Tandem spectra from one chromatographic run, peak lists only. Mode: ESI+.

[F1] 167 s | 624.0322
477.9879 4
540.0049 10
622.0291 100

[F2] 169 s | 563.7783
120.0799 23
129.1004 7
144.0797 9
162.0892 14
175.1187 17
207.1131 100
208.1138 9
230.0784 9
235.1073 19
277.1177 10
321.1277 6
343.1544 6
434.2006 6
451.2295 12

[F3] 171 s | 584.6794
101.0686 18
102.0528 19
129.1012 26
147.1098 29
155.0805 28
170.1169 17
197.1254 60
215.1346 100
218.1458 36
256.1239 23
267.1559 21
284.1201 47
300.1569 25
397.2009 18

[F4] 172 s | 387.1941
115.9561 13
123.0391 22
138.0595 19
181.0789 59
183.0613 38
184.0619 16
195.0998 28
241.0708 18
253.1452 14
255.1161 100
256.1175 25
263.0747 19
357.1449 18
387.1961 49

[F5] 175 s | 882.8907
158.0435 44
231.0600 29
273.0707 54
370.0862 30
388.0975 90
389.0972 25
438.1833 31
473.1800 37
501.1815 100
502.1904 26
572.2187 97
573.2266 45
643.2574 66
644.2556 27

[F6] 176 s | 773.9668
129.1027 43
186.0849 51
212.0993 41
243.1091 56
244.1659 100
296.1676 45
297.1561 89
324.1661 50
325.1497 80
325.1872 49
342.1764 95
410.2356 37
438.2266 39
455.2548 46

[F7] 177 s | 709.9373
129.1014 17
186.1243 33
212.1030 47
214.1165 100
244.1640 72
245.1688 16
299.2060 22
325.1858 33
327.1986 20
412.2481 16
524.2833 18
546.8412 29
547.3438 28
623.3485 14

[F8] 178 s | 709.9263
129.1007 46
172.1101 29
186.1192 42
212.0984 98
214.1142 100
215.1126 36
244.1626 71
299.2047 27
337.1643 27
453.2433 42
470.3253 30
524.2698 65
525.3408 32
547.3387 32

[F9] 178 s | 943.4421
199.1032 17
251.1156 27
279.1112 37
300.1478 14
318.1602 100
319.1609 22
330.1779 14
348.1338 15
392.1929 20
461.2122 28
465.2256 18
608.2775 16
626.2907 14
943.4421 25

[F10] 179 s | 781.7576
129.0905 36
186.1070 41
199.1632 46
200.0856 26
212.0850 52
227.1572 26
244.1446 100
325.1618 35
453.2035 26
524.2396 35
546.7958 64
547.2998 38
725.4215 25
736.3730 30

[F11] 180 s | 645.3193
173.1132 30
183.0968 22
187.1273 21
200.0875 33
201.1052 37
212.0851 60
244.1453 100
284.1749 18
296.1713 40
299.1473 20
325.1581 25
412.2190 18
453.2091 19
640.3848 18

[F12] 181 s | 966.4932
173.1124 24
201.1037 46
244.1401 100
296.1667 84
313.1547 31
314.1742 38
357.2126 53
385.2045 69
513.2495 24
524.2281 23
627.2803 31
726.3356 29
727.3398 28
736.3567 22

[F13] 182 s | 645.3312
101.0635 21
147.0977 28
173.1104 26
200.0813 27
201.1044 42
212.0808 57
244.1409 100
280.1357 21
296.1657 47
297.1244 28
299.1427 28
313.1549 22
325.1518 47
640.3706 27

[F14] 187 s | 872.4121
127.0857 22
143.1165 18
175.0904 42
175.1184 30
203.0846 35
260.1056 100
261.1083 11
302.1524 16
345.1946 43
346.1971 16
373.1884 26
451.2289 16
564.3114 15
793.3818 15

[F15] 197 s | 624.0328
477.9871 5
540.0046 10
622.0284 100

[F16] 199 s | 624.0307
477.9878 4
540.0045 11
558.0145 4
622.0289 100

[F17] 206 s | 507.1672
105.0692 9
133.0643 100
189.0219 30
207.0317 47
225.0430 69
243.0531 45
282.0695 25
283.0723 11
300.0816 18
310.0648 14
328.0752 9
354.0552 11
357.1017 17
375.1085 30

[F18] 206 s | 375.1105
95.0840 11
116.1028 12
133.0641 52
152.0786 15
163.0784 11
189.0217 100
207.0322 79
208.0370 12
212.9522 12
225.0430 38
243.0527 55
261.1051 18
265.1394 16
276.0522 12

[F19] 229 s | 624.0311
477.9878 5
540.0046 12
558.0142 4
622.0287 100

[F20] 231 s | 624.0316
477.9875 5
540.0048 12
558.0157 4
622.0287 100

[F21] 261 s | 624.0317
477.9874 5
540.0042 13
622.0286 100

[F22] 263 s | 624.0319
477.9876 6
540.0048 12
558.0143 5
622.0289 100

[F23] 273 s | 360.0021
99.0852 5
127.0769 6
128.0625 5
184.0122 6
186.2236 5
239.9048 7
251.1586 5
305.1053 5
315.1162 6
342.1961 5
343.2037 17
344.2069 8
358.2269 100
358.3636 15

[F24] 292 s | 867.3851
120.0837 12
241.0730 12
378.1532 13
412.4592 14
437.1934 63
437.2749 12
438.1919 48
439.1970 26
440.1189 12
453.1686 100
454.1684 49
455.1757 19
592.3818 12
766.8757 13

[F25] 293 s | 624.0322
477.9872 5
540.0042 12
622.0281 100

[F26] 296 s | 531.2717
119.0849 100
120.0877 8
133.0639 16
135.0790 11
263.1257 9

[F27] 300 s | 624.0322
477.9885 5
540.0051 11
622.0294 100

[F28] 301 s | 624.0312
477.9873 5
540.0046 12
558.0146 4
622.0289 100

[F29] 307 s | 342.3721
114.0917 4
118.9710 5
133.0691 4
141.0185 4
150.1456 5
173.1361 4
184.2065 4
186.2218 10
187.2268 7
189.0234 4
199.9387 4
202.2196 9
207.0385 5
342.3710 100

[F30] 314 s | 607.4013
137.0599 1
175.0771 1
177.1134 1
250.9306 1
350.1570 1
359.2577 2
391.0401 1
407.6631 2
411.8840 1
414.8548 1
456.2436 1
549.6309 2
587.8428 1
607.4012 100

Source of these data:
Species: Homo sapiens
Instrument: maXis
Sample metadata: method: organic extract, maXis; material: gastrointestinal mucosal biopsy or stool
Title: Human dataset
MassIVE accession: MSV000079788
